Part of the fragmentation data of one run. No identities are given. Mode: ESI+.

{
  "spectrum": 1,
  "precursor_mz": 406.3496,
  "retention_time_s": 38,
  "mzs": [300.293, 344.307, 256.267, 88.069, 133.087, 190.146, 274.274, 299.373, 314.304],
  "intensities": [9999, 3169, 772, 257, 257, 257, 257, 257, 257]
}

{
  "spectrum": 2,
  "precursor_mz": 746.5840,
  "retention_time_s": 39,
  "mzs": [184.070, 746.592, 732.551, 605.531, 744.255, 732.616, 86.093, 104.106, 185.090, 603.537, 744.297],
  "intensities": [9999, 7153, 959, 419, 251, 249, 167, 167, 167, 167, 167]
}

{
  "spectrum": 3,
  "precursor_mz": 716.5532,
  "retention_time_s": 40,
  "mzs": [184.078, 575.507, 716.548, 704.554, 81.064, 339.288, 476.293, 657.371, 681.589, 704.517, 704.606],
  "intensities": [9999, 6943, 5746, 1271, 635, 635, 635, 635, 635, 635, 635]
}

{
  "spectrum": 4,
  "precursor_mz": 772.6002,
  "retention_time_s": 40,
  "mzs": [772.609, 184.076, 713.418, 729.451, 575.473, 575.520, 631.523, 740.392],
  "intensities": [9999, 4277, 759, 759, 380, 380, 380, 380]
}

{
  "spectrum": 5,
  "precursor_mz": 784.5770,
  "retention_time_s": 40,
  "mzs": [784.587, 184.068, 86.092, 767.434, 772.566, 133.079, 219.166, 221.135, 330.340, 724.507, 725.449, 725.483, 726.524, 767.481],
  "intensities": [9999, 9257, 693, 693, 693, 347, 347, 347, 347, 347, 347, 347, 347, 347]
}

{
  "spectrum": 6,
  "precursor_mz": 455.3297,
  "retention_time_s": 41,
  "mzs": [455.328, 453.902, 453.926, 455.169, 455.223],
  "intensities": [9999, 265, 265, 265, 265]
}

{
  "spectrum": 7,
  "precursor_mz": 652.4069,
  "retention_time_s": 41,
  "mzs": [635.382, 133.084, 89.057, 652.401, 177.103, 177.110, 184.076, 184.084, 397.231, 87.040, 175.096, 177.119, 219.127, 221.135],
  "intensities": [9999, 9955, 9169, 7333, 3667, 3667, 3667, 3667, 3667, 1833, 1833, 1833, 1833, 1833]
}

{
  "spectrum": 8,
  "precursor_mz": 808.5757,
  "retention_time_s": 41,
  "mzs": [808.570, 184.066, 184.082, 749.466, 537.330, 550.366, 621.412, 625.517, 625.556, 649.411, 650.400, 667.574, 723.527, 749.524],
  "intensities": [9999, 2505, 1002, 1002, 501, 501, 501, 501, 501, 501, 501, 501, 501, 501]
}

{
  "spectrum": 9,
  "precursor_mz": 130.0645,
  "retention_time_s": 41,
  "mzs": [130.062, 77.037, 103.052, 128.052, 102.043, 51.019, 72.046, 104.053, 41.024, 42.036, 45.033, 50.015, 56.048, 70.062],
  "intensities": [9999, 9960, 6952, 1747, 817, 409, 409, 409, 204, 204, 204, 204, 204, 204]
}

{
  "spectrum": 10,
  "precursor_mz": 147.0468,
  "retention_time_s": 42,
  "mzs": [64.925, 91.050, 105.953, 119.055, 65.035, 92.062],
  "intensities": [9999, 5000, 5000, 5000, 2500, 2500]
}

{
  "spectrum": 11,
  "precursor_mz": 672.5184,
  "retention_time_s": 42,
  "mzs": [459.286, 133.086, 459.304, 655.506, 89.056, 177.108, 459.253, 655.470, 175.089, 221.131, 265.152, 371.203, 441.262, 489.363],
  "intensities": [9999, 8036, 8036, 6030, 4018, 4018, 4018, 4018, 2009, 2009, 2009, 2009, 2009, 2009]
}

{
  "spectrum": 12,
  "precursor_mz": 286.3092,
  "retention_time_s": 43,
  "mzs": [62.058, 44.048, 44.054, 55.054, 57.065, 58.065, 116.045, 130.064, 183.175, 212.230, 230.243, 268.300],
  "intensities": [9999, 5000, 5000, 5000, 5000, 5000, 5000, 5000, 5000, 5000, 5000, 5000]
}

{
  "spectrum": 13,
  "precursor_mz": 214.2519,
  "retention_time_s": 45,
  "mzs": [81.068, 95.081, 46.065, 55.055, 41.039, 43.052, 57.068, 67.049, 79.051, 86.058, 91.050, 93.069, 109.105, 135.117],
  "intensities": [9999, 9999, 6664, 6664, 3332, 3332, 3332, 3332, 3332, 3332, 3332, 3332, 3332, 3332]
}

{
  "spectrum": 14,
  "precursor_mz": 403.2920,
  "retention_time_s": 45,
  "mzs": [330.335, 185.084, 129.013, 312.324, 70.063, 135.117, 295.191, 341.346, 341.367],
  "intensities": [9999, 2308, 1538, 1538, 769, 769, 769, 769, 769]
}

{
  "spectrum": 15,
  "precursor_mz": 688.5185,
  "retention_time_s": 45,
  "mzs": [133.084, 688.510, 503.309, 671.504, 177.106, 133.094, 671.471, 89.056, 221.118, 221.141, 265.165, 301.275, 325.264, 547.492],
  "intensities": [9999, 6786, 4731, 4731, 3549, 2365, 2365, 1183, 1183, 1183, 1183, 1183, 1183, 1183]
}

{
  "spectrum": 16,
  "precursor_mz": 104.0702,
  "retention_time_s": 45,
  "mzs": [44.051, 42.034, 43.917],
  "intensities": [9999, 275, 183]
}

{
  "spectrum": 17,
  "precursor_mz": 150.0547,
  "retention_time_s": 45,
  "mzs": [77.034, 78.033, 94.064, 44.048, 65.034, 66.044, 95.043, 104.048, 107.074, 108.084, 121.023],
  "intensities": [9999, 9999, 9999, 5000, 5000, 5000, 5000, 5000, 5000, 5000, 5000]
}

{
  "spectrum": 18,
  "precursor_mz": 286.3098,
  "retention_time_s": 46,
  "mzs": [286.307, 268.303, 43.053, 44.048, 57.066, 71.082, 238.254, 268.270, 45.033, 59.059, 62.057, 69.068, 85.095, 90.052],
  "intensities": [9999, 4809, 3205, 3205, 3205, 3205, 3205, 3205, 1603, 1603, 1603, 1603, 1603, 1603]
}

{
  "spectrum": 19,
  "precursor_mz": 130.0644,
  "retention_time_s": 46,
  "mzs": [77.040, 103.060, 51.025, 128.046, 50.016, 72.047, 102.040, 41.044, 55.057, 70.072, 101.030, 105.041],
  "intensities": [9999, 6486, 810, 810, 540, 540, 540, 270, 270, 270, 270, 270]
}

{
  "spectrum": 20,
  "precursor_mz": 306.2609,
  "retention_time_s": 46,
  "mzs": [244.215, 95.082, 132.102, 146.109],
  "intensities": [9999, 5000, 5000, 5000]
}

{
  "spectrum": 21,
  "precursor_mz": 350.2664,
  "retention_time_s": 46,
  "mzs": [89.056, 95.084, 107.092, 244.219, 315.278, 333.273],
  "intensities": [9999, 9999, 9999, 9999, 9999, 9999]
}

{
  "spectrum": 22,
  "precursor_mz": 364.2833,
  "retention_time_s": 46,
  "mzs": [266.279, 88.021, 95.092, 116.069, 126.014, 143.089, 187.147, 258.252, 329.238],
  "intensities": [9999, 3332, 3332, 3332, 3332, 3332, 3332, 3332, 3332]
}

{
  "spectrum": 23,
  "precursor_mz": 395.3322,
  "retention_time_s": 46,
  "mzs": [378.273, 343.270, 89.051, 110.107, 159.112, 195.121, 196.114, 332.251, 333.230, 342.245, 343.218, 343.241, 378.251, 378.281],
  "intensities": [9999, 6666, 3333, 3333, 3333, 3333, 3333, 3333, 3333, 3333, 3333, 3333, 3333, 3333]
}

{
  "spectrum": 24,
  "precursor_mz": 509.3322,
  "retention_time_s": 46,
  "mzs": [376.242, 134.075, 491.279],
  "intensities": [9999, 2500, 2500]
}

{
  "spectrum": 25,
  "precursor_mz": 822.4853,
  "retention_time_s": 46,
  "mzs": [184.063, 184.072, 339.277, 549.499, 819.913],
  "intensities": [9999, 9999, 5000, 5000, 5000]
}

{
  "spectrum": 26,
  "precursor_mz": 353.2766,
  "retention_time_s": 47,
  "mzs": [161.126, 283.201, 301.204, 319.220, 81.067, 83.090, 95.086, 107.082, 133.100, 159.117, 189.130, 203.152, 300.225, 55.054],
  "intensities": [9999, 9999, 9999, 9999, 6667, 6667, 6667, 6667, 6667, 6667, 6667, 6667, 6667, 3334]
}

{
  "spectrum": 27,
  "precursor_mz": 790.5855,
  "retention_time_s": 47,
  "mzs": [790.582, 591.361, 184.080, 591.409, 649.504, 89.053, 133.079, 177.129, 184.057, 309.185, 649.522, 649.551, 773.531, 773.601],
  "intensities": [9999, 5136, 2053, 2053, 2053, 1027, 1027, 1027, 1027, 1027, 1027, 1027, 1027, 1027]
}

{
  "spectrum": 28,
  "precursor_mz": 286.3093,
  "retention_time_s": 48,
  "mzs": [57.067, 268.305, 43.052, 44.048, 62.055, 67.056, 71.082, 85.097, 185.073, 230.243, 258.264, 268.261],
  "intensities": [9999, 6667, 3334, 3334, 3334, 3334, 3334, 3334, 3334, 3334, 3334, 3334]
}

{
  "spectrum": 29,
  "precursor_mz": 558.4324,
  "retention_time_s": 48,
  "mzs": [558.439, 256.265, 284.289],
  "intensities": [9999, 2011, 2011]
}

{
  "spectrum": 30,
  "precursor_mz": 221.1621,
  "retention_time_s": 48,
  "mzs": [158.055, 107.045, 130.068, 132.046, 157.069, 175.083, 204.139, 67.054, 74.019, 79.052, 81.072, 93.057, 94.063, 95.081],
  "intensities": [9999, 7699, 6279, 4360, 3779, 2488, 2488, 995, 995, 995, 995, 995, 995, 995]
}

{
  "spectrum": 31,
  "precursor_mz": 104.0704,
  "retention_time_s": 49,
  "mzs": [44.052, 42.036],
  "intensities": [9999, 161]
}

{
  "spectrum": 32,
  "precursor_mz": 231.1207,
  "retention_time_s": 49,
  "mzs": [125.036, 95.021, 98.067, 127.059, 144.073, 149.073, 231.119, 69.041, 70.063, 72.043, 72.080, 80.044, 81.039, 81.051],
  "intensities": [9999, 6664, 6664, 6664, 6664, 6664, 6664, 3332, 3332, 3332, 3332, 3332, 3332, 3332]
}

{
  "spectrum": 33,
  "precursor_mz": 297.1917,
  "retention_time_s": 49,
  "mzs": [88.022, 59.990, 116.052, 148.023, 256.256, 281.048, 57.070, 67.052, 76.949, 91.052, 95.084, 103.069, 109.099, 122.067],
  "intensities": [9999, 6664, 6664, 6664, 6664, 6664, 3332, 3332, 3332, 3332, 3332, 3332, 3332, 3332]
}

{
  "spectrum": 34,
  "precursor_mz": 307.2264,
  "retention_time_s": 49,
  "mzs": [109.067, 130.065, 245.233, 59.987, 158.054, 171.051, 234.080, 244.226, 245.242],
  "intensities": [9999, 9999, 9999, 5000, 5000, 5000, 5000, 5000, 5000]
}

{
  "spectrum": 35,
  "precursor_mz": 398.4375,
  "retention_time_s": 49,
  "mzs": [336.310],
  "intensities": [9999]
}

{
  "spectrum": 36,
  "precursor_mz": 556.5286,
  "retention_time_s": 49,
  "mzs": [177.114, 89.060, 133.084, 371.225, 311.294, 371.209, 371.249, 398.428, 398.459, 415.278, 415.295, 539.408, 556.535],
  "intensities": [9999, 6664, 6664, 6664, 3332, 3332, 3332, 3332, 3332, 3332, 3332, 3332, 3332]
}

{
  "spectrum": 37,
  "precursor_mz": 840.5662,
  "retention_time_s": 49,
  "mzs": [782.562, 755.542, 782.602, 823.531, 755.557, 823.503, 823.583],
  "intensities": [9999, 6664, 6664, 6664, 3332, 3332, 3332]
}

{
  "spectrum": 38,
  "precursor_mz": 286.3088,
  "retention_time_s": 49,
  "mzs": [62.062, 268.303, 57.070, 71.086, 43.055, 44.051, 45.030, 58.061, 58.068, 89.059, 91.048, 107.076, 153.078, 268.293],
  "intensities": [9999, 9999, 6664, 6664, 3332, 3332, 3332, 3332, 3332, 3332, 3332, 3332, 3332, 3332]
}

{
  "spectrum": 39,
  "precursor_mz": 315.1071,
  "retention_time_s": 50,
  "mzs": [159.096, 240.069, 184.080, 216.111, 123.083, 157.080, 283.075, 71.082, 109.104, 130.052, 130.064, 135.112, 146.089, 212.083],
  "intensities": [9999, 9999, 7997, 7997, 3999, 3999, 3999, 1999, 1999, 1999, 1999, 1999, 1999, 1999]
}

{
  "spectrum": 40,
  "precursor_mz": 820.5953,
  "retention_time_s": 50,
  "mzs": [820.602, 184.076, 133.083, 635.372, 803.539],
  "intensities": [9999, 3242, 1621, 1621, 1621]
}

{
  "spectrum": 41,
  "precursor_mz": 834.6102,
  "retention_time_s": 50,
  "mzs": [834.613, 184.074, 635.354, 820.581, 133.078, 184.059, 635.403],
  "intensities": [9999, 4565, 4565, 3044, 1522, 1522, 1522]
}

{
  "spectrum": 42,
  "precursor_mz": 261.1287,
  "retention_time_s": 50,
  "mzs": [70.061, 88.071, 111.048, 132.047, 170.068, 174.045],
  "intensities": [9999, 9999, 9999, 9999, 9999, 9999]
}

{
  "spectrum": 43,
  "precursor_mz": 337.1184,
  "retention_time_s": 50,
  "mzs": [220.070, 67.056, 89.060, 95.081, 154.072, 236.093, 244.219, 250.094, 264.089, 264.105],
  "intensities": [9999, 5000, 5000, 5000, 5000, 5000, 5000, 5000, 5000, 5000]
}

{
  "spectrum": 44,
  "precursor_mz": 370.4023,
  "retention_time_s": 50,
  "mzs": [59.050, 85.103, 89.059, 106.084, 121.103, 135.118, 161.121, 255.166, 273.177],
  "intensities": [9999, 5000, 5000, 5000, 5000, 5000, 5000, 5000, 5000]
}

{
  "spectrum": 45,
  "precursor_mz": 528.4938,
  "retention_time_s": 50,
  "mzs": [283.262, 270.226],
  "intensities": [9999, 1999]
}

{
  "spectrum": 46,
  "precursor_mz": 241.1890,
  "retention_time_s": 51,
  "mzs": [91.054, 67.054, 81.072, 133.097, 145.098, 43.017, 45.032, 55.052, 57.066, 79.052, 84.086, 91.046, 93.064, 95.081],
  "intensities": [9999, 6664, 6664, 6664, 6664, 3332, 3332, 3332, 3332, 3332, 3332, 3332, 3332, 3332]
}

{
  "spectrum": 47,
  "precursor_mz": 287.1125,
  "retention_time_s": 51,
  "mzs": [157.068, 257.093, 43.052, 45.030, 57.072, 70.066, 98.986, 184.086, 216.086],
  "intensities": [9999, 3999, 1999, 1999, 1999, 1999, 1999, 1999, 1999]
}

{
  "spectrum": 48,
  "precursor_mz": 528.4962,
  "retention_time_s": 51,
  "mzs": [528.494, 283.255, 113.128, 134.082, 283.241, 287.300],
  "intensities": [9999, 7499, 2500, 2500, 2500, 2500]
}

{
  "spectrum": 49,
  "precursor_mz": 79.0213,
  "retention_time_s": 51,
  "mzs": [64.000, 46.997, 48.976, 44.981, 61.011, 62.991, 79.024, 62.022, 45.988],
  "intensities": [9999, 8705, 1864, 1727, 970, 902, 640, 630, 601]
}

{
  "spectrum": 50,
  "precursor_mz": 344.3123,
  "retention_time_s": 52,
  "mzs": [89.059, 45.031, 133.083, 88.079, 283.272, 177.106, 87.040, 210.965, 283.250, 70.062, 106.084, 327.061, 43.014, 43.054],
  "intensities": [9999, 3059, 2771, 542, 513, 410, 308, 308, 308, 205, 205, 205, 103, 103]
}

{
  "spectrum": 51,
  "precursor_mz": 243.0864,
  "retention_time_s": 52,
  "mzs": [172.086, 198.059, 243.087, 200.087, 145.073, 70.064, 157.067, 170.075, 197.079, 70.069, 91.052, 118.062, 130.059, 130.070],
  "intensities": [9999, 7841, 3244, 2004, 1202, 801, 801, 801, 801, 401, 401, 401, 401, 401]
}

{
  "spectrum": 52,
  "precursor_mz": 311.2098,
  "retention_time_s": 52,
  "mzs": [45.033, 89.061, 93.071, 121.105, 209.110, 241.146, 259.170, 277.184, 57.071, 59.047, 69.072, 81.069, 105.064, 133.107],
  "intensities": [9999, 9999, 9999, 9999, 9999, 9999, 9999, 9999, 6664, 6664, 6664, 6664, 6664, 6664]
}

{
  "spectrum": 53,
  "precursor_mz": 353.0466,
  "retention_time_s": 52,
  "mzs": [121.100, 154.123, 159.120, 185.126, 271.079, 301.199, 59.049, 67.050, 71.083, 82.071, 93.069, 95.081, 96.091, 131.083],
  "intensities": [9999, 9999, 9999, 9999, 9999, 9999, 5000, 5000, 5000, 5000, 5000, 5000, 5000, 5000]
}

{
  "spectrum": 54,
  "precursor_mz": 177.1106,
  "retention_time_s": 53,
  "mzs": [131.072, 78.044, 43.018, 45.035, 80.047, 98.065, 104.043, 104.057, 105.063, 121.026, 132.083, 134.046, 159.058, 72.043],
  "intensities": [9999, 7499, 5000, 5000, 5000, 5000, 5000, 5000, 5000, 5000, 5000, 5000, 5000, 2500]
}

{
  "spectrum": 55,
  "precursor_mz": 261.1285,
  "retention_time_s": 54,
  "mzs": [70.064, 118.065, 45.036, 81.067, 88.077, 107.050, 107.087, 115.040, 117.047, 136.080, 145.046, 146.063, 158.050, 169.076],
  "intensities": [9999, 6665, 3332, 3332, 3332, 3332, 3332, 3332, 3332, 3332, 3332, 3332, 3332, 3332]
}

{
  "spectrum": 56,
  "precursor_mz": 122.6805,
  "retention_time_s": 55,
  "mzs": [80.049, 78.033, 53.038, 96.045, 106.026, 51.024],
  "intensities": [9999, 3300, 1195, 239, 176, 122]
}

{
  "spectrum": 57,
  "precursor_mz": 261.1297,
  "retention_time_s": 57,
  "mzs": [261.133, 70.063, 89.073, 100.047, 123.055, 141.067, 147.036],
  "intensities": [9999, 1163, 1163, 1163, 1163, 1163, 1163]
}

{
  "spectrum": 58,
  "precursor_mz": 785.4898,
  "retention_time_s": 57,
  "mzs": [663.462, 184.076, 123.053, 607.378, 607.409, 551.312, 607.350, 726.501, 185.078, 725.531, 726.451, 767.496],
  "intensities": [9999, 9152, 7752, 2326, 2326, 1550, 1550, 1550, 775, 775, 775, 775]
}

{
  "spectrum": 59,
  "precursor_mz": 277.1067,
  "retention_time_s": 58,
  "mzs": [235.178, 57.067, 90.075, 107.087, 155.056, 159.124, 257.260, 43.053, 44.046, 58.072, 70.063, 74.058, 88.081, 89.073],
  "intensities": [9999, 5000, 5000, 5000, 5000, 5000, 5000, 2500, 2500, 2500, 2500, 2500, 2500, 2500]
}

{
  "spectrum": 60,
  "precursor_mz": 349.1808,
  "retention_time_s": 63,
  "mzs": [257.260, 70.061, 111.044, 203.078, 214.103, 220.172, 332.263],
  "intensities": [9999, 5000, 5000, 5000, 5000, 5000, 5000]
}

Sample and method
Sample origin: Homo sapiens
Mass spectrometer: ABI Sciex 6600 TripleTOF
Sample: genotype: wild type; strain: PLC/PRF/5 (PLC) hepatocellular carcinoma cell line; material: Cultured cells; chromatography: HILIC; ACQUITY UPLC BEH Amide (100 x 2.1mm,1.7um)
Title: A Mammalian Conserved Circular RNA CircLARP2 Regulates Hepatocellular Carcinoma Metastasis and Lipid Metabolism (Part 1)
